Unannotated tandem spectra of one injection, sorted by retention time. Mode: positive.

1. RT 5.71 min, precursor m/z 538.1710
318.1266:100 / 160.0339:83 / 357.1656:83 / 536.2893:78 / 535.2671:66 / 250.9848:64 / 535.3061:56 / 204.0605:55 / 206.0664:55 / 161.0952:53 / 423.9599:51 / 517.1277:51 / 454.1906:50 / 481.2715:50 / 485.3219:50 / 203.0953:48 / 244.1003:48 / 296.1845:48 / 506.2718:48 / 185.0365:47 / 203.1293:47 / 445.8292:47 / 303.1384:45 / 326.8720:45 / 426.6640:44 / 251.0699:43 / 269.1725:43 / 449.7997:43 / 535.3707:43 / 228.2008:42 / 358.1752:42 / 160.0867:41 / 201.0899:41 / 384.1647:40 / 477.9033:40 / 536.2501:39

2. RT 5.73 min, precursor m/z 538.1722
536.2828:100 / 243.0982:91 / 203.1039:85 / 160.0372:79 / 205.0680:70 / 161.0964:62 / 535.2800:55 / 166.0882:52 / 214.0832:52 / 357.1694:52 / 264.9295:47 / 155.0642:46 / 296.2086:46 / 371.2422:46 / 377.9041:45 / 407.2211:45 / 513.8798:42 / 161.0423:41 / 278.0685:40 / 535.2925:40 / 176.1494:40 / 273.1403:40 / 462.2747:40 / 336.9199:39 / 464.0731:39 / 204.0639:38 / 222.0661:37 / 481.3721:37 / 514.2858:37 / 230.1558:36 / 259.1258:36 / 473.2521:36 / 534.2529:36 / 318.1196:35 / 455.2933:35 / 154.0772:34

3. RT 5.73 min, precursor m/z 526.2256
476.2514:100 / 508.2761:96 / 494.2592:91 / 496.2614:58 / 123.0786:56 / 177.1250:56 / 296.1820:56 / 165.0888:54 / 159.1157:52 / 133.1005:47 / 222.1728:44 / 264.1541:44 / 509.2846:42 / 137.0641:38 / 109.0601:37 / 167.0728:37 / 261.1539:36 / 150.1314:35 / 487.2396:35 / 99.0825:34 / 235.1358:34 / 524.2618:34 / 444.2051:34 / 510.2751:32 / 111.0812:31 / 188.9901:31 / 196.1019:31 / 424.2674:31 / 135.1236:31 / 149.1319:31 / 181.1115:30 / 217.1157:30 / 494.3218:30 / 524.3006:30 / 149.0582:29 / 186.1316:29

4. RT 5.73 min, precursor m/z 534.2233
532.2758:100 / 160.0373:55 / 357.1786:45 / 161.0948:44 / 203.1013:44 / 306.1460:29 / 246.9539:28 / 383.1438:28 / 316.0598:27 / 328.9475:27 / 466.1500:27 / 293.1585:25 / 204.0568:24 / 428.2603:24 / 488.2634:24 / 382.1754:24 / 318.1328:23 / 360.0569:23 / 221.0857:22 / 226.9403:21 / 290.1005:21 / 149.0558:21 / 204.1047:21 / 135.0011:20 / 262.9318:20 / 417.8860:20 / 428.9812:20 / 463.4690:20 / 137.0618:20 / 451.1597:20 / 185.0447:19 / 434.2723:19 / 243.0858:19 / 291.8722:19 / 348.7935:19 / 516.2465:19

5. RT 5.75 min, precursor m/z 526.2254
494.2716:100 / 524.2850:73 / 476.2561:67 / 495.2688:59 / 246.1492:54 / 496.2585:51 / 149.0921:45 / 123.0815:44 / 478.2624:44 / 510.3076:38 / 296.1837:38 / 508.2852:36 / 177.1251:36 / 477.2574:35 / 497.2577:34 / 235.1337:33 / 450.2717:32 / 158.9684:30 / 205.1208:29 / 161.1332:29 / 282.1629:28 / 120.0847:27 / 314.1983:27 / 517.3088:27 / 111.0787:26 / 137.1007:25 / 523.2646:25 / 175.1078:25 / 342.2067:24 / 519.4197:24 / 149.0557:23 / 167.0743:23 / 204.1384:23 / 222.1506:23 / 242.1281:23 / 238.1875:23

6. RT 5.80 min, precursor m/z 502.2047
205.1201:100 / 253.2057:88 / 485.8438:83 / 301.1851:81 / 150.0923:80 / 428.9027:80 / 272.9725:78 / 223.0485:77 / 233.0626:74 / 235.1754:74 / 163.0762:72 / 157.1000:70 / 430.2182:70 / 147.0753:68 / 500.3040:68 / 206.1264:67 / 383.3228:67 / 247.0977:65 / 228.1558:64 / 442.4851:62 / 438.2159:61 / 471.1679:61 / 125.0985:59 / 245.1561:59 / 307.0935:58 / 466.2899:58 / 486.3175:58 / 499.2987:58 / 233.1112:57 / 271.1019:57 / 437.1514:55 / 275.1135:54 / 375.1473:54 / 427.2725:54 / 459.2038:54 / 177.0933:52

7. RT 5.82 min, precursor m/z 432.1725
239.1265:100 / 416.1792:98 / 430.3330:94 / 421.7056:90 / 119.0860:87 / 342.2361:85 / 196.0405:84 / 240.1506:84 / 390.9961:84 / 412.2391:84 / 391.1102:79 / 414.2006:79 / 226.9494:77 / 221.1063:76 / 298.1567:76 / 129.9833:74 / 268.1061:74 / 405.2439:74 / 181.0766:73 / 231.0712:73 / 400.9933:73 / 197.0698:71 / 252.0135:69 / 429.3149:69 / 155.0795:66 / 294.9341:66 / 371.2096:66 / 404.2071:66 / 416.2567:66 / 373.8305:64 / 384.2934:64 / 384.4728:64 / 429.2819:64 / 357.9983:63 / 159.1139:61 / 216.1375:58

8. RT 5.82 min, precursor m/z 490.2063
288.9188:100 / 331.1777:98 / 267.8813:93 / 350.0431:87 / 442.2194:85 / 479.7276:84 / 292.9370:82 / 365.1435:82 / 320.2083:80 / 461.2440:80 / 488.3177:78 / 197.8694:75 / 346.2230:75 / 421.0725:75 / 454.2881:75 / 478.7170:75 / 335.1544:73 / 433.1326:73 / 472.2569:71 / 396.8881:69 / 419.1720:69 / 403.2437:67 / 444.2133:67 / 487.2964:65 / 172.1191:64 / 353.2967:64 / 367.1590:64 / 487.3843:64 / 220.9302:53

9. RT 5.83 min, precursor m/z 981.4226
502.2677:100 / 503.2694:33 / 504.2660:20 / 505.2668:13 / 745.3179:10 / 861.2528:10 / 654.4191:9 / 302.1484:8 / 878.3581:8 / 270.9774:8 / 539.1710:8 / 726.7276:8 / 506.2271:8 / 330.2007:8 / 215.0536:7 / 914.3062:7 / 626.3453:7 / 780.1321:7 / 410.1290:7 / 499.3173:7 / 917.0276:6 / 941.4947:6 / 685.9288:6 / 506.2681:6 / 466.2932:5

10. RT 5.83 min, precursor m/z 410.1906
378.2175:100 / 155.0245:45 / 157.0220:22 / 379.2161:15 / 172.0538:14 / 380.2184:10 / 377.2119:10 / 118.0677:10 / 381.2299:10 / 156.0394:9 / 352.2876:9 / 91.0526:9 / 205.1583:8 / 279.2342:8 / 165.1228:8 / 213.1031:8 / 302.7921:7 / 351.1272:7 / 295.1957:7 / 154.0406:7 / 395.2409:7 / 339.2795:7 / 135.1156:7 / 333.0559:6 / 394.2547:6 / 226.1705:6 / 227.1441:6 / 302.8959:6 / 352.9191:6 / 207.1703:6 / 301.2050:6 / 206.1620:6 / 316.8419:6 / 342.2361:6 / 389.1805:6 / 388.2155:6

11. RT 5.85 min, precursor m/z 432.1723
226.9502:100 / 309.1784:87 / 161.9853:83 / 295.2536:77 / 348.9660:77 / 366.1834:75 / 416.2966:75 / 137.1292:74

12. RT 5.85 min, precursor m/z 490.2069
242.0381:100 / 331.1883:100 / 371.1652:94 / 423.2675:94 / 447.2164:94 / 145.0624:92 / 288.9167:92 / 320.0158:88 / 402.8918:86 / 358.1523:84 / 487.3532:84 / 280.9256:82 / 356.9108:82 / 323.1306:80 / 365.1447:80 / 355.2926:76 / 384.1722:74 / 428.9519:74 / 299.1949:72 / 309.8645:72 / 324.7923:72 / 201.1264:70 / 247.0068:70 / 488.2458:66 / 419.1741:62

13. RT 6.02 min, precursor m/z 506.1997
192.1004:100 / 488.2512:72 / 434.2366:64 / 377.2135:58 / 504.3151:54 / 386.2814:53

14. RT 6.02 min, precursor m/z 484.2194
452.2545:100 / 453.2561:38 / 454.2517:28 / 246.0869:27 / 248.0813:15 / 210.1143:12 / 455.2568:12 / 481.2648:10 / 179.0677:9 / 135.0889:8 / 140.1114:8 / 164.1037:8 / 199.0315:8 / 161.0650:8 / 124.0503:7 / 169.0375:7 / 98.0612:7 / 346.2601:7 / 151.0814:7 / 133.0693:7 / 215.0741:7 / 321.2060:7 / 287.7972:7 / 419.2414:7 / 442.1484:7 / 200.0839:7 / 217.0365:7 / 353.8318:7 / 416.2971:7 / 105.0663:6 / 201.0448:6 / 210.0643:6 / 141.1118:6 / 215.0479:6 / 456.2471:6 / 480.2334:6

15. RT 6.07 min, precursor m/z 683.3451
596.3279:100 / 681.4910:38 / 681.3011:25 / 196.9578:23 / 195.1191:22 / 613.3362:22 / 442.1935:22 / 593.3237:22 / 248.2025:21 / 508.2607:21 / 597.3219:21 / 136.0361:20 / 623.3601:20 / 260.9991:20 / 171.0581:20 / 633.7858:20 / 341.2167:19 / 277.1364:19 / 398.1371:19 / 506.2683:18 / 226.9488:18 / 574.3820:18 / 354.1680:17 / 363.1890:17 / 364.9695:17 / 560.0619:17 / 417.0964:17 / 483.2326:17 / 574.3486:17 / 647.8787:17 / 680.4571:12 / 598.3223:12

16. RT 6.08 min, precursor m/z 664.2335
596.3296:100 / 597.3309:34 / 483.2530:10 / 498.2573:10 / 363.1884:9 / 598.3257:9 / 401.1984:8 / 450.2633:7 / 596.5267:7 / 486.2509:7 / 247.2005:6 / 276.9278:6 / 236.1249:6 / 661.4272:6 / 223.1283:6 / 382.2283:6 / 285.1093:5 / 384.1822:5 / 551.9642:5 / 600.6060:5 / 339.0444:5 / 328.9071:5 / 499.2506:5 / 548.7807:5 / 644.3939:5 / 591.3964:5 / 615.8568:5 / 168.0192:5 / 207.1414:5 / 209.0012:5 / 383.2482:5 / 580.2958:5 / 618.3181:5 / 401.2414:4 / 599.3383:4

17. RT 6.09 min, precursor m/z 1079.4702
506.2631:100 / 596.3287:80 / 597.3303:38 / 508.2602:34 / 507.2674:33 / 509.2659:9 / 598.3341:6 / 363.1902:3 / 599.3406:2 / 507.3298:1 / 507.6778:1 / 574.3382:1 / 510.2658:1 / 596.2195:1 / 352.6572:1 / 506.8033:1 / 508.6740:1 / 507.0821:1 / 637.3445:1

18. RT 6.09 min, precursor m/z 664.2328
596.3288:100 / 597.3301:45 / 363.1872:19 / 598.3362:17 / 383.1930:15 / 483.2443:12 / 618.3091:11 / 401.1975:9 / 263.1405:8 / 264.1363:8 / 619.3209:7 / 243.0079:6 / 593.3146:6 / 662.3361:5 / 272.7981:5 / 384.2034:5 / 133.0889:5 / 256.1585:5 / 285.1163:5 / 132.0694:5 / 331.1231:5 / 400.8935:5 / 599.3183:5 / 281.1496:5 / 595.0266:4 / 335.2525:4 / 498.2579:4 / 131.0721:4 / 365.1991:4 / 387.1144:4 / 490.2830:4 / 231.8975:4 / 405.1763:4 / 476.2775:4 / 145.0600:4 / 218.1163:4

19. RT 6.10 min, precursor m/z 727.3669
596.3290:100 / 363.1804:19 / 560.2333:18 / 597.3383:14 / 637.4131:14 / 383.2109:13 / 593.3679:13 / 186.0853:12 / 315.1793:12 / 725.4457:12 / 435.1886:12 / 662.3063:12 / 680.2762:12 / 218.1163:12 / 389.2313:11 / 444.0620:11 / 596.2455:11 / 189.1266:10 / 508.2926:10 / 409.1622:10 / 593.8090:10 / 309.1609:10 / 373.0881:10 / 682.2813:10 / 685.1532:10 / 656.1810:9 / 723.4984:9 / 379.1230:9 / 725.8102:9 / 442.2986:9 / 495.2651:9 / 612.2776:9 / 627.2814:9 / 641.3626:9 / 487.0326:9 / 494.7162:9

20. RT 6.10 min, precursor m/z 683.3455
596.3332:100 / 597.3290:49 / 679.4777:36 / 196.1335:26 / 133.0889:25 / 315.0592:25 / 383.2329:25 / 401.2043:25 / 491.4908:25 / 597.7136:25 / 331.1159:24 / 680.4617:24 / 211.9978:24 / 417.1740:24 / 468.1965:23 / 548.8418:23 / 603.0276:23 / 612.2904:23 / 163.1548:22 / 186.1504:22 / 659.3040:22 / 373.1996:21 / 619.3137:20 / 439.1741:20 / 598.3218:20 / 620.2994:20 / 658.2905:20 / 401.1325:19 / 498.2451:19 / 562.2635:19 / 598.3559:19 / 199.0915:19 / 258.1015:19 / 399.1624:19 / 571.2444:19 / 243.1196:18

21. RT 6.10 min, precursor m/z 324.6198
196.1335:100 / 307.1511:91 / 316.6590:40 / 316.1594:35 / 287.1239:34 / 269.1102:31 / 206.0834:26 / 168.1380:23 / 156.0343:21 / 251.1065:21 / 174.0456:19 / 312.3316:18 / 139.0120:18 / 166.0162:18 / 289.1081:17 / 267.2608:17 / 216.1358:16 / 181.1140:16 / 252.1081:16 / 306.7815:16 / 164.9566:15 / 303.2906:15 / 304.2928:15 / 153.0193:15 / 260.0974:15 / 158.9582:14 / 285.2776:14 / 306.0656:14 / 270.0544:14 / 270.1165:13 / 297.1027:13 / 302.1620:13 / 198.1213:13 / 264.0135:13 / 288.1278:13

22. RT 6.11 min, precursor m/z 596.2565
363.1880:100 / 383.1916:39 / 263.1345:24 / 483.2437:22 / 401.2016:21 / 364.1914:14 / 593.3174:12 / 196.1318:12 / 593.8231:9 / 384.1947:9 / 484.2506:6 / 476.2706:6 / 218.1141:5 / 568.3340:5 / 365.1873:4 / 402.2073:4 / 250.1036:4 / 281.1457:3 / 594.3212:3 / 455.2517:3 / 283.1384:3 / 379.1836:3

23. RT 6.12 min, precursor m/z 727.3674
596.3298:100 / 597.3284:21 / 598.3411:18 / 596.4102:17 / 565.2536:14 / 483.2327:14 / 492.2318:14 / 593.3287:14 / 684.2520:14 / 548.3614:13 / 560.2297:13 / 599.3829:12 / 653.3141:12 / 415.1240:11 / 593.8135:11 / 641.3438:11 / 724.4832:11 / 356.0728:11 / 377.1534:11 / 391.1613:11 / 494.2320:11 / 618.3035:11 / 409.1700:11 / 524.2322:11 / 723.4951:11 / 383.1928:10 / 691.2545:10 / 152.1344:10 / 173.1358:10 / 289.0673:10 / 150.1238:10 / 292.0824:10 / 514.2255:9 / 179.1271:9 / 711.0586:9 / 680.2797:7

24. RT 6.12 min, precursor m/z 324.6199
196.1323:100 / 307.1493:85 / 315.6574:75 / 269.1162:35 / 287.1276:31 / 168.1396:30 / 166.0194:28 / 316.6624:22 / 297.1119:20 / 316.1539:18 / 272.1082:17 / 260.0934:16 / 303.2939:16 / 308.1085:16 / 242.0967:15 / 275.1130:14 / 307.7314:14 / 169.0602:14 / 322.6549:14 / 207.1242:13 / 259.0676:13 / 167.0175:13 / 169.1352:12 / 259.0900:12 / 307.2674:12 / 315.1367:12 / 158.9757:12 / 184.0296:12 / 286.3202:12 / 289.1146:12 / 306.7665:12 / 267.1585:11 / 136.0803:11 / 240.1749:11 / 303.0964:11 / 322.0476:11

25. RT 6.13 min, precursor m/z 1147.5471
574.3462:100 / 214.1407:27 / 575.3510:25 / 596.3266:23 / 597.3296:21 / 196.1299:17 / 447.2844:16 / 576.3525:12 / 186.1503:11 / 331.2215:11 / 574.2812:11 / 215.1486:9 / 362.1850:9 / 576.2917:9 / 546.3605:8 / 344.1819:7 / 363.1891:7 / 461.2673:7 / 577.3042:6 / 187.1561:6 / 245.8260:6 / 556.3383:6 / 579.3713:6 / 476.2052:5 / 234.1388:5 / 578.3038:5 / 296.1892:5 / 752.2314:5 / 665.3220:5 / 720.5820:5 / 313.2063:5 / 547.3608:5 / 318.6573:5 / 232.1519:5 / 444.2294:5 / 572.3621:5

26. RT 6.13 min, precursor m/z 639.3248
596.3273:100 / 597.3302:42 / 363.1859:19 / 598.3392:10 / 281.1476:8 / 483.2445:8 / 599.3209:7 / 401.2028:7 / 484.2553:6 / 596.4624:6 / 506.3428:6 / 534.7303:5 / 243.1225:5 / 574.3154:5 / 284.1226:5 / 342.1436:5 / 601.3085:5 / 219.1194:5 / 621.8212:5 / 231.0195:4 / 336.1819:4 / 364.1949:4 / 415.1320:4 / 262.2188:4 / 358.2500:4 / 601.6891:4 / 285.0893:4 / 568.3563:4 / 465.2217:4 / 485.2506:4 / 515.2916:4 / 222.9857:4 / 474.7067:4 / 594.3124:4 / 617.3094:4 / 637.3022:4

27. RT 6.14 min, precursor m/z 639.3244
596.3311:100 / 597.3322:64 / 363.1899:47 / 637.3293:16 / 177.1355:12 / 457.2609:11 / 528.1894:11 / 287.1456:10 / 407.2605:10 / 599.3360:10 / 383.2151:10 / 550.8196:10 / 281.1467:9 / 157.1072:9 / 270.2308:9 / 357.1286:9 / 384.1912:9 / 596.2305:9 / 271.1572:8 / 364.1970:8 / 402.1986:8 / 485.2731:8 / 159.0760:8 / 452.2457:8 / 598.3466:8 / 350.6906:8 / 612.6614:8 / 361.1822:7 / 483.2402:7 / 598.3895:7 / 219.1135:7 / 270.1719:7 / 390.8893:7 / 554.3109:7 / 596.5074:7 / 385.1967:7

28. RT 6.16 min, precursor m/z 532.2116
382.1722:100 / 279.1642:44 / 384.1724:42 / 297.8714:33 / 235.1203:28 / 530.2478:28 / 499.2049:28 / 125.0628:27 / 496.5056:26 / 221.1417:26 / 529.3726:26 / 190.9644:24 / 243.8709:24 / 301.1461:24 / 296.6913:23 / 161.0977:23 / 264.0716:23 / 330.0848:23 / 446.9344:23 / 512.0856:23 / 294.1367:22 / 327.9374:22 / 305.1611:21 / 383.1787:21 / 413.2736:21 / 161.1305:21 / 409.1703:21 / 440.2797:21 / 465.2477:21 / 516.1821:21 / 530.3947:21 / 428.8159:20 / 468.2223:20 / 131.0060:20 / 177.1170:20 / 399.1942:20

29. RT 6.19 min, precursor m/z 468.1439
466.2704:100 / 268.1090:97 / 388.8936:52 / 436.2617:52 / 437.2579:51 / 323.0303:47 / 465.2819:46 / 391.1845:45 / 214.0974:44 / 399.1423:44 / 185.0390:42 / 270.8265:42 / 212.0846:41 / 232.0883:40 / 243.2095:40 / 326.0987:39 / 465.2386:39 / 396.8995:38 / 432.2257:38 / 466.5359:32

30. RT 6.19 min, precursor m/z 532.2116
382.1710:100 / 385.1867:40 / 468.1988:31 / 384.1681:26 / 177.1143:23 / 383.1819:22 / 247.2162:21 / 254.1085:18 / 398.2762:18 / 269.1069:17 / 225.1361:16 / 481.8691:16 / 292.8890:16 / 488.8300:16 / 529.1569:15 / 442.8718:15 / 530.2351:15 / 147.0775:14 / 284.0992:14 / 302.1328:14 / 502.8924:14 / 158.0614:14 / 174.9838:14 / 530.3851:14 / 254.1783:14 / 334.1203:14 / 300.7214:13 / 245.1215:13 / 291.2296:13 / 334.0658:13 / 485.2509:13 / 289.1654:12 / 262.9237:10

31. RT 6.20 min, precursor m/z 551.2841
123.0792:100 / 548.2723:80 / 177.0943:67 / 305.1680:64 / 302.1481:56 / 350.9665:54 / 384.1799:54 / 518.5080:54 / 341.2206:53 / 161.0976:51 / 279.1508:51 / 549.3052:51 / 270.2407:49 / 398.9833:48 / 243.1319:47 / 317.3659:47 / 302.8783:46 / 269.2081:45 / 446.3456:45 / 518.0867:45 / 549.2692:45 / 549.4990:45 / 191.1100:44 / 200.0949:44 / 247.2100:44 / 375.2201:43 / 156.0740:42 / 301.1356:42 / 348.0762:42 / 140.9603:40 / 155.1259:40 / 227.1228:40 / 272.1378:39 / 465.2523:35

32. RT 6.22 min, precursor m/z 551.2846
470.1986:100 / 465.2404:95 / 218.1162:67 / 271.0819:65 / 127.0329:58 / 212.1483:58 / 209.0070:56 / 540.8256:56 / 357.2340:55 / 488.2670:54 / 486.8523:53 / 549.2468:53 / 329.9220:51 / 214.1178:50 / 301.1459:50 / 468.2694:49 / 274.1503:47

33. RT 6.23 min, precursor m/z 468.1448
466.2656:100 / 268.1048:31 / 436.2582:28 / 270.1064:21 / 466.1859:20 / 199.0503:18 / 466.5294:18 / 438.2550:17 / 464.2366:17 / 465.2421:16 / 301.1416:14 / 230.0918:14 / 437.2728:12 / 145.0640:11 / 201.1092:9 / 273.2711:8 / 439.2485:8 / 108.0958:8 / 299.0741:8 / 427.9958:8 / 367.1522:8 / 135.0816:7 / 283.1743:7 / 279.0574:7 / 449.0058:7 / 406.1126:7 / 250.1812:7 / 423.8935:7 / 434.3293:7 / 328.1676:6 / 426.8727:6 / 269.1064:6 / 270.1390:6 / 447.7292:6 / 231.1010:6 / 332.9463:6

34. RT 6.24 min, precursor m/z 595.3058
171.0610:100 / 363.1840:87 / 196.1339:60 / 384.1953:60 / 264.1392:45 / 383.1908:42 / 227.1196:41 / 401.2069:41 / 462.2238:41 / 469.1797:38 / 363.2570:36 / 318.1115:35 / 455.9850:34 / 509.2695:34 / 304.1293:34 / 445.0724:34 / 215.0853:32 / 496.2833:31 / 186.0959:31 / 197.1336:30 / 245.1182:30 / 160.9863:29 / 174.1031:28 / 364.1927:28 / 483.2400:28 / 352.0591:27 / 201.0810:27 / 393.1384:27 / 531.3994:27 / 552.1534:27 / 365.2165:26 / 432.2419:26 / 240.1254:25 / 301.1491:25 / 366.1943:25 / 416.9702:25

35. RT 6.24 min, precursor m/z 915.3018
468.2032:100 / 470.1984:81 / 471.2035:33 / 469.2057:26 / 472.1957:18 / 270.1052:9 / 268.1069:7 / 472.2395:5 / 465.2333:5 / 278.2048:5 / 464.2309:4 / 268.1352:4 / 472.9566:4 / 507.2786:4 / 468.2813:3 / 779.8193:3 / 469.2900:3 / 718.3773:3 / 474.2166:3 / 426.2522:3 / 469.4323:3 / 497.2368:3 / 902.4487:3 / 506.3012:3 / 627.5795:3 / 715.1918:3 / 703.8079:3 / 791.3743:3 / 193.1231:3 / 472.0483:3 / 866.2917:3 / 437.9110:3 / 469.3223:3 / 471.1323:3 / 490.2720:3 / 267.1713:2

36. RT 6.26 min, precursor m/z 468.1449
466.2678:100 / 436.2597:23 / 465.2361:14 / 438.2568:10 / 437.2598:9 / 230.0944:8 / 145.0645:7 / 232.0891:7 / 268.1077:6 / 439.2609:6 / 326.1450:6 / 466.5269:5 / 465.3106:5 / 466.2079:5 / 269.1021:5 / 436.3259:5 / 199.0507:4 / 382.1696:4 / 265.9595:4 / 200.0412:4 / 260.1573:4 / 368.0928:4 / 381.6719:3 / 166.1236:3 / 432.5107:3 / 181.0408:3 / 301.1360:3 / 330.9090:3 / 365.1440:3 / 401.4626:3 / 135.0746:3 / 147.0797:3 / 151.1077:3 / 157.0297:3 / 232.1365:3 / 201.0555:3

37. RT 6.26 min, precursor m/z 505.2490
443.3109:100 / 164.1090:89 / 461.3257:87 / 434.2545:77 / 307.1887:64 / 487.2997:59 / 289.1796:56 / 377.2053:56 / 230.1068:55 / 256.2950:49 / 185.0766:48 / 351.2232:47 / 355.2507:47 / 165.1199:46 / 329.2353:45 / 200.1059:44 / 171.0631:43 / 107.0845:41 / 109.0868:41 / 181.0761:41 / 349.2398:41 / 108.0875:40 / 290.2047:40 / 448.3017:39 / 461.0848:39 / 210.1100:38 / 373.1912:38 / 379.1999:38 / 386.2569:38 / 411.3055:38 / 414.3253:38 / 188.0688:37 / 198.0173:36 / 266.9176:36 / 177.1114:36 / 293.2258:36

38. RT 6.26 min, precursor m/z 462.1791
278.2071:100 / 149.0572:93 / 316.1756:53 / 416.9091:51 / 460.2520:50 / 444.1954:48 / 166.0877:47 / 442.1906:46 / 337.1892:45 / 323.2302:44 / 436.7333:44 / 121.0982:43 / 199.0967:42 / 275.1557:42 / 430.9149:42 / 444.3548:42 / 333.2076:42 / 379.2657:42 / 67.0636:41 / 302.2445:41 / 352.8285:41 / 362.1542:41 / 365.1593:41 / 156.0961:40 / 260.1959:40 / 446.3408:40 / 256.0626:39 / 187.0307:38 / 207.0124:38 / 208.8946:38 / 248.0957:38 / 301.1436:38 / 209.1218:36 / 415.9185:35 / 149.0772:34 / 313.0769:34

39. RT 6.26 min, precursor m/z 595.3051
383.1884:100 / 363.1871:73 / 401.1987:58 / 281.1419:45 / 509.2574:42 / 462.2407:41 / 318.1103:37 / 443.7091:37 / 196.1364:36 / 269.2698:36 / 157.0821:35 / 127.0350:33 / 345.1087:32 / 459.2111:31 / 508.3231:31 / 537.1757:31 / 551.2861:31 / 186.0768:31 / 284.3235:31 / 393.3632:31 / 593.3163:31 / 150.1310:30 / 439.8157:30 / 575.4330:30 / 317.1088:29 / 349.9045:29 / 571.6001:29 / 553.2172:29 / 380.1846:28 / 168.1351:27 / 263.1440:27 / 484.2474:27 / 495.7204:27 / 134.0130:26 / 448.8455:26 / 465.1997:26

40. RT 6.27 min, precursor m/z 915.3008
468.2028:100 / 470.1988:78 / 469.2082:37 / 471.2017:18 / 472.1925:18 / 268.1086:9 / 464.2443:8 / 462.2459:8 / 463.2447:6 / 468.2632:6 / 467.2719:5 / 466.2696:5 / 280.8850:4 / 462.2375:4 / 465.2384:4 / 475.3133:4 / 388.1087:4 / 437.1492:4 / 473.2029:4 / 407.9430:4 / 468.4312:4 / 556.1225:4 / 467.3221:3 / 270.1042:3 / 723.5379:3 / 399.2412:3 / 712.6504:3 / 226.9516:3 / 474.2034:3 / 703.0214:3 / 655.7925:3 / 879.2289:3 / 269.1063:3 / 475.9922:3 / 487.1767:3 / 674.9718:3

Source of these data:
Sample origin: Cyanobacteria
MS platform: maXis
Preparation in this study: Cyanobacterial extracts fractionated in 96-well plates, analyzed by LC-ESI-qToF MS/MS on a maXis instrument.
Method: LC-ESI-qToF MS/MS, maXis
Title: Cyanobacteria
Repository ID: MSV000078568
